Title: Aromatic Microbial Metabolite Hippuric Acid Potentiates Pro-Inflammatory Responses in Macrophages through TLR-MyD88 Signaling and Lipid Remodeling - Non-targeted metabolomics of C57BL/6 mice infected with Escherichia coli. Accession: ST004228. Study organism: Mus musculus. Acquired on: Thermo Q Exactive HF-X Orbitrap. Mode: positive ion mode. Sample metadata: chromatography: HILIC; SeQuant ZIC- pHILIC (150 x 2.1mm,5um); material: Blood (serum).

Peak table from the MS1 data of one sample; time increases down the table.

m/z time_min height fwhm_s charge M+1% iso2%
176.964 11.26 2.5e5 21 - - -
320.938 11.26 2.2e5 25 - - -
64.103 11.26 1.8e5 6 - - -
551.871 11.26 1.4e5 60 - - -
212.091 11.28 7.3e5 22 - - -
157.989 11.28 4.1e5 32 - - -
176.959 11.28 1.7e5 13 - - -
193.976 11.28 1.5e5 22 - - -
69.137 11.30 1.3e6 6 - - -
194.001 11.30 1.1e6 8 - - -
113.168 11.30 6.8e5 4 - - -
176.979 11.30 2.5e5 20 - - -
291.640 11.30 2.2e5 15 - - -
158.097 11.30 2.0e5 29 - - -
197.154 11.30 1.9e5 20 - - -
275.913 11.30 1.6e5 27 - - -
199.015 11.30 1.6e5 45 - - -
169.127 11.30 1.3e5 10 - - -
264.160 11.30 1.2e5 54 - - -
197.118 11.30 1.2e5 7 - - -
212.079 11.30 1.1e5 13 - - -
171.113 11.32 5.1e6 13 - - -
290.944 11.32 1.9e5 37 - - -
270.280 11.32 1.4e5 29 - - -
240.968 11.32 1.2e5 22 - - -
244.191 11.32 1.2e5 12 - - -
112.076 11.32 1.1e5 15 - - -
530.904 11.33 2.2e5 42 - - -
112.814 11.33 2.2e5 8 - - -
102.055 11.33 1.7e5 10 - - -
205.159 11.33 1.6e5 75 - - -
128.071 11.33 1.5e5 37 - - -
177.128 11.33 1.5e5 42 - - -
371.102 11.33 1.4e5 49 - - -
110.142 11.33 1.2e5 11 - - -
137.025 11.33 1.1e5 97 - - -
82.065 11.33 1.1e5 24 - - -
112.158 11.35 2.9e6 13 - - -
66.116 11.35 7.8e5 7 - - -
64.103 11.35 5.6e5 12 - - -
173.118 11.35 2.3e5 247 - - -
105.070 11.35 1.6e5 13 - - -
585.818 11.35 1.4e5 46 - - -
64.016 11.35 1.1e5 15 - - -
69.137 11.37 2.0e6 11 - - -
113.154 11.37 1.2e6 4 - - -
704.864 11.37 1.1e6 97 - - -
68.130 11.37 6.0e5 15 - - -
188.129 11.37 3.0e5 7 - - -
125.038 11.37 2.3e5 31 - - -
125.100 11.37 2.0e5 43 - - -
157.170 11.37 2.0e5 51 - - -
529.904 11.37 1.9e5 31 - - -
93.107 11.37 1.9e5 13 - - -
103.087 11.37 1.7e5 15 - - -
241.965 11.37 1.7e5 22 - - -
200.173 11.37 1.5e5 80 - - -
296.972 11.37 1.4e5 29 - - -
124.041 11.37 1.2e5 22 - - -
176.976 11.39 1.0e6 52 1 13 -
98.984 11.39 9.6e5 83 - - -
212.102 11.39 7.7e5 45 - - -
123.081 11.39 2.3e5 130 - - -
228.233 11.39 1.9e5 245 - - -
176.985 11.39 1.6e5 16 - - -
163.039 11.39 1.4e5 17 - - -
147.102 11.39 1.3e5 24 - - -
125.071 11.39 1.2e5 13 - - -
114.161 11.41 1.3e6 13 - - -
186.160 11.41 4.0e5 50 - - -
173.137 11.41 2.9e5 70 - - -
213.185 11.41 2.0e5 10 - - -
305.252 11.41 1.5e5 50 - - -
280.035 11.41 1.4e5 31 - - -
280.264 11.43 3.6e5 214 - - -
392.288 11.43 1.7e5 54 - - -
101.071 11.43 1.5e5 25 - - -
173.165 11.43 1.2e5 17 - - -
70.065 11.43 1.1e5 15 - - -
113.166 11.45 3.4e6 7 - - -
195.123 11.45 1.8e6 7 - - -
113.156 11.45 6.6e5 12 - - -
728.809 11.45 4.4e5 152 - - -
113.515 11.45 2.5e5 15 - - -
112.814 11.45 2.4e5 7 - - -
170.118 11.45 2.4e5 106 - - -
244.118 11.45 1.6e5 112 - - -
409.853 11.45 1.6e5 79 - - -
174.160 11.45 1.3e5 46 - - -
274.916 11.45 1.3e5 10 - - -
199.097 11.45 1.2e5 90 - - -
113.174 11.46 9.7e5 7 - - -
113.154 11.46 6.5e5 7 - - -
158.118 11.46 2.3e5 17 - - -
538.163 11.46 1.8e5 29 - - -
83.049 11.46 1.5e5 61 - - -
129.055 11.46 1.4e5 9 - - -
141.128 11.46 1.2e5 17 - - -
167.143 11.46 1.2e5 18 - - -
113.169 11.48 4.2e5 12 - - -
144.081 11.48 1.3e5 21 - - -
171.113 11.50 4.8e6 7 - - -
113.157 11.50 5.2e5 8 - - -
95.997 11.50 2.4e5 18 - - -
212.077 11.50 1.6e5 50 - - -
212.113 11.50 1.5e5 65 - - -
103.087 11.50 1.5e5 106 - - -
186.113 11.50 1.1e5 62 - - -
212.070 11.52 2.2e5 50 - - -
352.923 11.54 2.1e5 46 - - -
212.078 11.54 1.5e5 10 - - -
130.050 11.56 1.9e5 15 - - -
219.995 11.56 1.8e5 217 - - -
371.316 11.56 1.2e5 55 - - -
186.160 11.58 5.0e5 41 - - -
174.149 11.58 1.8e5 135 - - -
58.065 11.58 1.6e5 39 - - -
449.882 11.58 1.2e5 16 - - -
195.138 11.58 1.2e5 95 - - -
75.055 11.58 1.2e5 13 - - -
112.087 11.60 4.1e5 153 - - -
140.011 11.60 2.2e5 18 - - -
176.953 11.60 2.1e5 8 - - -
614.774 11.60 1.9e5 10 - - -
611.185 11.60 1.5e5 17 - - -
127.087 11.60 1.4e5 90 - - -
291.641 11.60 1.4e5 16 - - -
193.977 11.60 1.2e5 35 - - -
226.181 11.60 1.2e5 25 - - -
217.107 11.61 4.9e6 46 - - -
120.066 11.61 1.7e5 92 - - -
105.070 11.61 1.6e5 29 - - -
274.916 11.61 1.4e5 7 - - -
169.127 11.61 1.3e5 18 - - -
219.196 11.61 1.2e5 21 - - -
310.202 11.61 1.1e5 14 - - -
171.113 11.63 5.4e6 15 - - -
214.091 11.63 3.9e6 87 - - -
124.097 11.63 2.9e6 10 - - -
74.097 11.63 1.8e6 15 - - -
173.081 11.63 1.3e6 9 - - -
129.066 11.63 1.3e5 20 - - -
200.201 11.63 1.2e5 55 - - -
242.158 11.63 1.2e5 14 - - -
109.065 11.65 2.9e5 288 - - -
327.079 11.65 1.3e5 34 - - -
130.967 11.65 1.1e5 28 - - -
244.134 11.65 1.1e5 11 - - -
283.176 11.67 1.8e5 36 - - -
195.123 11.71 1.7e6 14 - - -
212.090 11.71 6.4e5 33 - - -
176.980 11.71 2.0e5 28 - - -
172.134 11.73 3.0e6 60 - - -
414.863 11.73 1.8e5 73 - - -
352.948 11.73 1.8e5 18 - - -
152.128 11.76 3.6e6 15 - - -
173.081 11.76 1.4e6 10 - - -
429.089 11.76 1.4e5 96 - - -
237.185 11.76 1.1e5 23 - - -
86.097 11.76 1.1e5 14 - - -
227.201 11.76 1.1e5 53 - - -
709.672 11.78 1.2e5 30 - - -
223.170 11.80 1.3e5 19 - - -
125.071 11.80 1.2e5 11 - - -
140.156 11.82 3.9e5 12 - - -
124.041 11.82 1.5e5 11 - - -
194.982 11.82 1.5e5 77 - - -
166.108 11.82 1.4e5 23 - - -
446.120 11.82 1.4e5 123 - - -
360.921 11.82 1.3e5 27 - - -
344.228 11.82 1.2e5 56 - - -
86.060 11.84 1.4e6 36 - - -
137.096 11.84 1.7e5 107 - - -
218.139 11.84 1.3e5 43 - - -
187.145 11.84 1.2e5 58 - - -
447.117 11.84 1.1e5 18 - - -
195.123 11.86 1.6e6 16 - - -
104.107 11.86 3.2e5 10 - - -
212.071 11.86 2.6e5 53 - - -
95.997 11.86 1.7e5 9 - - -
97.101 11.86 1.2e5 34 - - -
94.065 11.88 6.6e5 365 - - -
127.076 11.88 3.8e5 20 - - -
246.170 11.90 1.2e5 67 - - -
200.165 11.92 1.3e5 51 - - -
480.816 11.92 1.1e5 12 - - -
217.998 11.95 3.0e6 185 - - -
212.121 11.95 2.2e5 64 - - -
98.060 11.95 1.3e5 270 - - -
124.097 11.97 3.1e6 58 - - -
176.968 11.97 5.9e5 24 - - -
193.993 11.97 4.1e5 46 - - -
147.081 11.97 1.7e5 61 - - -
108.045 11.97 1.4e5 60 - - -
278.248 11.97 1.3e5 67 - - -
284.295 11.97 1.2e5 10 - - -
162.164 11.99 1.7e6 5 - - -
276.196 11.99 1.0e6 498 - - -
95.997 11.99 1.6e5 23 - - -
251.201 11.99 1.2e5 16 - - -
275.913 11.99 1.2e5 20 - - -
296.972 11.99 1.2e5 37 - - -
188.165 12.01 1.2e5 27 - - -
217.108 12.03 4.5e6 6 - - -
118.123 12.03 1.4e5 72 - - -
153.159 12.03 1.2e5 17 - - -
165.091 12.03 1.1e5 25 - - -
212.090 12.05 7.1e5 30 - - -
193.993 12.05 3.1e5 19 - - -
147.102 12.05 1.2e5 61 - - -
125.071 12.05 1.2e5 58 - - -
129.066 12.05 1.2e5 87 - - -
202.108 12.07 1.4e5 76 - - -
172.134 12.08 2.8e6 12 - - -
62.060 12.08 1.8e6 12 - - -
72.081 12.08 9.4e5 43 - - -
60.081 12.08 1.8e5 113 - - -
352.949 12.08 1.4e5 7 - - -
125.038 12.08 1.3e5 25 - - -
76.076 12.08 1.2e5 29 - - -
270.280 12.08 1.1e5 51 - - -
171.113 12.10 5.0e6 20 - - -
195.123 12.10 1.7e6 25 - - -
127.076 12.10 4.9e5 79 - - -
144.102 12.10 1.3e5 49 - - -
538.163 12.10 1.2e5 97 - - -
105.070 12.12 2.1e5 30 - - -
226.181 12.12 1.4e5 46 - - -
193.144 12.12 1.4e5 90 - - -
584.820 12.14 1.6e5 130 - - -
191.128 12.14 1.4e5 46 - - -
85.076 12.14 1.2e5 79 - - -
356.280 12.16 1.7e5 209 - - -
192.123 12.16 1.3e5 15 - - -
251.001 12.16 1.1e5 39 - - -
217.107 12.18 4.4e6 7 - - -
552.858 12.18 1.3e5 14 - - -
204.160 12.18 1.1e5 53 - - -
212.102 12.20 6.7e5 60 - - -
194.003 12.20 2.7e5 37 - - -
212.113 12.20 1.3e5 37 - - -
144.110 12.20 1.1e5 9 - - -
79.021 12.22 1.2e6 120 - - -
152.128 12.23 3.5e6 18 - - -
91.054 12.23 2.2e6 50 - - -
114.093 12.23 2.6e5 7 - - -
61.040 12.25 1.8e6 19 - - -
144.081 12.25 1.1e5 10 - - -
125.060 12.27 1.4e5 68 - - -
128.071 12.27 1.3e5 180 - - -
177.112 12.27 1.2e5 27 - - -
174.161 12.29 1.3e5 15 - - -
186.113 12.29 1.2e5 68 - - -
294.243 12.29 1.1e5 7 - - -
95.997 12.33 1.6e5 14 - - -
536.886 12.35 2.5e5 44 - - -
726.848 12.35 2.2e5 97 - - -
171.113 12.37 5.3e6 14 - - -
61.040 12.37 1.6e6 5 - - -
104.107 12.37 1.3e6 5 - - -
162.113 12.37 6.1e5 5 - - -
210.080 12.37 3.9e5 291 - - -
352.923 12.37 1.9e5 93 - - -
226.108 12.37 1.3e5 116 - - -
390.892 12.37 1.3e5 32 - - -
287.222 12.37 1.2e5 151 - - -
176.967 12.39 6.2e5 25 - - -
195.066 12.39 1.5e5 114 - - -
434.851 12.39 1.1e5 49 - - -
110.105 12.39 1.1e5 70 - - -
193.994 12.42 2.6e5 8 - - -
100.112 12.48 3.8e5 34 - - -
97.101 12.48 1.2e5 24 - - -
141.128 12.48 1.1e5 30 - - -
58.065 12.50 1.5e5 15 - - -
61.040 12.52 1.9e6 16 - - -
176.975 12.52 3.9e5 19 - - -
194.005 12.52 1.7e5 15 - - -
139.051 12.52 1.2e5 119 - - -
162.985 12.52 1.1e5 27 - - -
155.129 12.54 2.5e5 71 - - -
172.134 12.57 2.8e6 33 - - -
195.123 12.57 1.6e6 10 - - -
86.060 12.57 1.3e6 32 - - -
144.139 12.57 1.2e5 52 - - -
125.038 12.57 1.1e5 21 - - -
360.921 12.61 1.5e5 65 - - -
200.129 12.61 1.2e5 23 - - -
200.173 12.61 1.1e5 40 - - -
151.097 12.63 2.0e6 44 - - -
104.072 12.63 2.1e5 17 - - -
110.105 12.63 1.3e5 21 - - -
212.102 12.65 6.5e5 84 - - -
194.003 12.65 2.4e5 25 - - -
352.949 12.65 1.3e5 7 - - -
155.143 12.67 1.2e5 42 - - -
116.082 12.67 1.2e5 42 - - -
135.081 12.69 2.0e5 28 - - -
108.045 12.69 1.6e5 210 - - -
446.121 12.69 1.4e5 130 - - -
327.079 12.69 1.3e5 93 - - -
217.108 12.70 4.9e6 37 - - -
171.113 12.72 5.1e6 104 - - -
61.040 12.72 1.8e6 10 - - -
187.133 12.72 1.2e5 51 - - -
72.081 12.74 1.5e6 29 - - -
86.097 12.74 6.7e5 21 - - -
125.038 12.74 1.3e5 6 - - -
176.954 12.74 1.2e5 10 - - -
394.892 12.76 6.5e5 255 - - -
123.056 12.76 1.6e5 155 - - -
244.155 12.78 2.1e5 107 - - -
174.161 12.78 1.2e5 45 - - -
200.129 12.80 1.1e5 7 - - -
195.123 12.82 1.4e6 47 - - -
158.961 12.82 1.0e6 53 - - -
212.090 12.82 7.0e5 28 - - -
176.967 12.82 5.3e5 43 - - -
209.154 12.82 1.5e5 60 - - -
371.316 12.82 1.4e5 45 - - -
234.186 12.84 1.4e5 142 - - -
150.113 12.84 1.2e5 24 - - -
447.118 12.87 1.2e5 32 - - -
176.976 12.89 4.1e5 27 - - -
125.038 12.89 1.3e5 12 - - -
566.847 12.91 1.8e5 191 - - -
251.001 12.91 1.4e5 85 - - -
197.118 12.91 1.3e5 87 - - -
251.201 12.91 1.1e5 33 - - -
72.081 12.93 2.4e6 15 1 4 -
574.828 12.93 2.3e5 115 - - -
105.070 12.93 1.6e5 36 - - -
58.065 12.93 1.2e5 36 - - -
136.022 12.97 1.4e6 176 - - -
352.926 12.97 1.3e5 6 - - -
610.185 12.99 2.0e5 122 - - -
176.991 12.99 1.6e5 49 - - -
204.123 12.99 1.4e5 33 - - -
212.113 12.99 1.3e5 78 - - -
99.056 13.02 1.6e5 21 - - -
132.066 13.02 1.5e5 136 - - -
100.087 13.04 2.7e5 56 - - -
97.101 13.04 1.1e5 15 - - -
121.065 13.06 1.2e5 69 - - -
101.071 13.06 1.2e5 16 - - -
194.003 13.08 2.0e5 31 - - -
162.985 13.08 1.4e5 42 - - -
596.853 13.08 1.2e5 51 - - -
256.264 13.10 1.4e5 82 - - -
217.108 13.12 4.8e6 26 - - -
390.892 13.12 1.2e5 95 - - -
102.055 13.14 1.2e5 53 - - -
352.948 13.14 1.1e5 9 - - -
271.976 13.16 2.6e5 198 - - -
306.182 13.16 1.4e5 11 - - -
239.139 13.18 4.5e6 47 - - -
214.091 13.18 3.7e6 32 - - -
176.967 13.18 4.4e5 18 - - -
212.165 13.18 1.4e5 99 - - -
129.055 13.18 1.4e5 51 - - -
136.062 13.18 1.2e5 33 - - -
95.997 13.18 1.2e5 19 - - -
188.165 13.18 1.1e5 20 - - -
85.051 13.19 2.6e5 273 - - -
227.128 13.19 1.3e5 159 - - -
114.055 13.21 1.3e5 247 - - -
278.248 13.21 1.3e5 97 - - -
232.191 13.21 1.3e5 154 - - -
219.196 13.21 1.2e5 35 - - -
212.108 13.21 1.2e5 17 - - -
193.993 13.23 2.4e5 23 - - -
212.090 13.25 7.2e5 29 - - -
393.908 13.25 1.9e5 86 - - -
176.978 13.25 1.9e5 42 - - -
172.134 13.27 2.7e6 15 - - -
218.139 13.27 1.4e5 38 - - -
59.061 13.29 4.9e6 8 - - -
411.919 13.29 3.1e5 247 - - -
200.202 13.29 1.2e5 26 - - -
208.155 13.31 1.2e5 5 - - -
186.113 13.31 1.1e5 14 - - -
125.038 13.33 1.5e5 8 - - -
551.871 13.34 1.7e5 55 - - -
585.818 13.34 1.4e5 60 - - -
176.953 13.34 1.4e5 24 - - -
147.102 13.34 1.1e5 45 - - -
239.140 13.36 4.2e6 20 - - -
352.948 13.36 1.3e5 18 - - -
114.094 13.38 2.1e5 14 - - -
133.102 13.38 1.9e5 199 - - -
320.938 13.38 1.1e5 29 - - -
193.159 13.38 1.1e5 220 - - -
283.176 13.40 1.3e5 42 - - -
195.123 13.42 1.4e6 12 - - -
217.108 13.44 4.8e6 16 - - -
125.038 13.44 1.6e5 18 - - -
200.173 13.44 1.5e5 60 - - -
176.979 13.44 1.4e5 12 - - -
104.073 13.44 1.2e5 11 - - -
88.051 13.44 1.1e5 24 - - -
